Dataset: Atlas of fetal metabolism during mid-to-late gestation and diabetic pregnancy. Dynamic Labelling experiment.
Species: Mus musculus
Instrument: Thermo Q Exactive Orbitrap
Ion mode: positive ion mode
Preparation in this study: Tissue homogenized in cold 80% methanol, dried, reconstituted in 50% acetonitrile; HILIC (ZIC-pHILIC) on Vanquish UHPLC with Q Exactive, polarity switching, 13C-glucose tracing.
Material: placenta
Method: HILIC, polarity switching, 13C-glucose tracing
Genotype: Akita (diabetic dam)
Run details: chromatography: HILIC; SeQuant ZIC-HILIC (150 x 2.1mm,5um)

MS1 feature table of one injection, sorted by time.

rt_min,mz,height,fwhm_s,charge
8.46,310.3092,4.0e3,78,-
8.52,293.0966,4.1e4,20,-
8.52,152.0701,3.1e4,20,-
8.52,176.9610,2.9e4,20,-
8.52,380.8563,2.1e4,20,-
8.52,158.9216,2.0e4,30,-
8.52,191.0656,2.0e4,20,-
8.52,298.1360,1.5e4,13,-
8.52,240.9241,1.3e4,20,-
8.52,234.1436,1.2e4,17,-
8.52,482.1959,9.9e3,14,-
8.52,368.0211,8.7e3,20,-
8.52,198.0755,8.5e3,17,-
8.52,891.3523,7.8e3,20,-
8.52,743.1265,6.9e3,30,-
8.52,256.9268,6.8e3,13,-
8.52,298.9917,6.3e3,14,-
8.52,137.0648,6.3e3,88,-
8.52,101.1155,5.8e3,88,-
8.52,425.9058,5.6e3,20,-
8.58,262.9058,5.8e4,27,-
8.58,283.0177,5.5e4,27,1
8.58,562.1523,5.2e4,20,1
8.58,382.8639,2.4e4,23,-
8.58,231.0102,1.9e4,31,-
8.58,878.7488,1.8e4,30,-
8.58,810.5958,1.5e4,36,-
8.58,300.8903,1.5e4,34,-
8.58,278.8796,1.3e4,23,-
8.58,304.1601,9.6e3,30,-
8.58,99.0442,8.8e3,20,-
8.58,198.9430,8.7e3,30,-
8.58,584.1340,8.7e3,14,-
8.58,354.0344,8.3e3,75,-
8.58,207.0044,7.0e3,14,-
8.58,402.8382,6.2e3,17,-
8.58,398.8378,6.1e3,20,-
8.58,183.9741,4.7e3,31,-
8.58,114.1276,4.1e3,75,-
8.63,447.0655,5.6e4,17,-
